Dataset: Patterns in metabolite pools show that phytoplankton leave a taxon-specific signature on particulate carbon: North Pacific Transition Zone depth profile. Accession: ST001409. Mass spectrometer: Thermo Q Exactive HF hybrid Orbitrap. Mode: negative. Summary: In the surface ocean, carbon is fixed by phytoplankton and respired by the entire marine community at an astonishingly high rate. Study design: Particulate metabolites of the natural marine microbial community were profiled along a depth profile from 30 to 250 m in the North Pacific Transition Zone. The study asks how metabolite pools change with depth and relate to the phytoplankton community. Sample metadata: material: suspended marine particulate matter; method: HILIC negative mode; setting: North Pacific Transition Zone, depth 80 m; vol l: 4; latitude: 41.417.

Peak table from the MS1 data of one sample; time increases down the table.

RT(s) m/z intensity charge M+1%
698 388.124 2.3e5 - -
698 375.120 2.0e5 - -
698 399.156 1.2e5 - -
698 350.868 1.1e5 - -
698 82.971 5.9e4 - -
698 411.096 1.2e5 - -
698 221.801 1.1e5 - -
698 237.125 8.5e4 - -
699 116.934 4.0e5 - -
699 341.110 1.2e5 - -
699 60.980 1.0e5 - -
699 377.086 9.4e4 - -
700 227.530 1.5e5 - -
700 355.154 8.1e4 - -
703 68.013 1.8e5 - -
703 134.035 1.7e5 - -
704 145.051 3.1e5 - -
704 74.961 1.2e5 - -
704 90.009 6.2e4 - -
705 110.035 8.4e4 - -
706 60.957 2.2e5 - -
707 107.024 8.3e4 - -
707 122.035 7.6e4 - -
707 118.040 1.5e5 - -
707 76.969 1.1e5 - -
707 95.979 9.4e4 - -
707 124.051 8.7e4 - -
708 171.139 1.0e5 - -
709 134.960 9.8e4 - -
709 350.868 9.7e4 - -
710 61.009 1.3e5 - -
710 96.953 1.1e5 - -
711 60.979 1.2e5 - -
711 72.992 1.2e5 - -
711 61.005 1.1e5 - -
712 184.007 1.3e5 - -
713 110.934 8.8e4 - -
714 61.027 2.0e5 - -
714 105.045 9.3e4 - -
715 167.057 1.0e5 - -
715 95.024 8.8e4 - -
715 76.969 7.4e4 - -
716 103.988 8.2e4 - -
717 61.017 4.1e5 - -
717 74.024 1.0e5 - -
717 174.889 3.8e5 - -
717 60.957 2.2e5 - -
717 96.953 1.8e5 - -
717 100.985 1.1e5 - -
717 147.029 7.7e4 - -
717 150.067 7.1e4 - -
718 146.045 1.3e5 - -
718 129.019 1.3e5 - -
719 61.036 1.9e5 - -
720 83.993 6.6e4 - -
721 60.974 9.9e4 - -
722 92.024 2.4e5 - -
722 130.040 2.1e5 - -
722 148.051 2.0e5 - -
722 157.051 1.9e5 - -
722 82.029 1.6e5 - -
722 123.055 1.5e5 - -
722 124.051 1.4e5 - -
722 82.040 1.4e5 - -
722 132.886 9.5e4 - -
722 249.971 9.2e4 - -
722 114.019 7.1e4 - -
723 86.024 9.3e4 - -
724 61.010 1.5e5 - -
724 170.833 7.2e4 - -
725 103.988 8.0e4 - -
725 88.003 5.8e4 - -
726 136.051 1.5e5 - -
726 80.974 8.2e4 - -
727 226.054 8.3e4 - -
727 74.961 7.6e4 - -
729 115.076 3.3e5 - -
730 61.027 2.3e5 - -
731 91.029 2.7e5 - -
731 193.973 7.2e4 - -
732 61.036 2.4e5 - -
732 158.008 1.1e5 - -
732 95.024 7.7e4 - -
733 221.801 9.7e4 - -
734 121.029 4.1e5 - -
734 116.934 3.5e5 - -
734 133.051 1.4e5 - -
734 110.035 1.1e5 - -
734 249.971 1.0e5 - -
734 103.998 7.7e4 - -
735 227.530 1.6e5 - -
735 168.050 7.7e4 - -
736 60.974 1.3e5 - -
736 72.992 8.7e4 - -
736 137.940 6.9e4 - -
736 154.944 1.0e5 - -
736 311.898 9.7e4 - -
736 346.057 7.5e4 - -
737 171.139 9.5e4 - -
737 206.952 8.1e4 - -
737 391.022 7.3e4 - -
738 61.004 1.4e5 - -
738 96.953 1.3e5 - -
738 103.988 8.8e4 - -
740 213.073 7.1e4 - -
740 95.979 6.9e4 - -
741 104.985 1.1e5 - -
742 83.993 6.8e4 - -
743 61.010 1.7e5 - -
743 317.056 1.2e5 - -
744 128.034 1.7e5 - -
744 147.029 1.5e5 - -
744 105.045 1.4e5 - -
744 150.067 9.9e4 - -
745 186.025 1.8e5 - -
745 96.953 1.4e5 - -
745 98.024 1.3e5 - -
745 107.043 1.1e5 - -
745 134.984 5.6e4 - -
746 102.055 1.9e5 - -
746 178.945 7.1e4 - -
746 138.920 6.7e4 - -
747 268.072 1.4e5 - -
748 375.119 2.5e5 - -
748 170.996 9.7e4 - -
748 81.045 8.6e4 - -
749 352.147 2.9e5 - -
749 171.139 9.4e4 - -
750 391.124 2.5e5 - -
750 71.013 1.5e5 - -
750 388.123 1.3e5 - -
752 226.054 1.0e5 - -
752 112.998 9.1e4 - -
752 180.813 8.4e4 - -
754 86.024 1.0e5 - -
754 95.024 9.1e4 - -
754 134.960 8.6e4 - -
755 60.957 2.3e5 - -
755 118.040 1.8e5 - -
755 131.035 1.3e5 - -
755 171.067 1.1e5 - -
755 61.027 2.5e5 - -
756 133.051 1.2e5 - -
756 130.040 1.2e5 - -
756 167.057 8.9e4 - -
756 143.071 6.9e4 - -
757 159.067 1.3e5 - -
759 60.956 2.9e5 - -
759 107.043 1.2e5 - -
759 76.969 7.6e4 - -
760 227.526 1.7e5 - -
760 248.054 7.2e4 - -
761 153.948 1.2e5 - -
761 60.975 1.1e5 - -
761 311.898 1.0e5 - -
763 80.974 7.4e4 - -
764 61.027 2.4e5 - -
764 163.062 1.6e5 - -
764 85.028 1.2e5 - -
764 136.051 2.0e5 - -
764 171.067 1.8e5 - -
764 134.035 1.6e5 - -
764 60.974 1.5e5 - -
764 82.029 1.5e5 - -
764 124.051 1.3e5 - -
764 129.091 1.2e5 - -
764 61.037 1.1e5 - -
764 193.973 1.1e5 - -
764 88.003 9.8e4 - -
764 213.073 8.8e4 - -
765 132.029 1.9e5 - -
765 61.011 1.2e5 - -
765 82.040 9.9e4 - -
765 93.008 7.5e4 - -
765 96.008 6.8e4 - -
766 68.013 1.9e5 - -
766 86.024 1.5e5 - -
766 150.067 1.5e5 - -
767 123.055 1.5e5 - -
767 121.051 1.2e5 - -
767 122.035 1.0e5 - -
768 105.045 1.4e5 - -
768 113.923 1.1e5 - -
769 170.833 8.0e4 - -
772 152.947 4.1e5 - -
772 61.010 1.6e5 - -
772 210.938 1.2e5 - -
773 60.948 3.2e5 - -
773 223.798 1.7e5 - -
773 60.974 1.4e5 - -
773 61.004 1.3e5 - -
773 178.945 9.9e4 - -
773 180.813 7.6e4 - -
773 91.039 7.2e4 - -
774 225.796 1.2e5 - -
774 61.027 2.7e5 - -
774 120.954 2.7e5 - -
775 166.927 8.4e4 - -
775 237.125 7.6e4 - -
777 227.526 1.6e5 - -
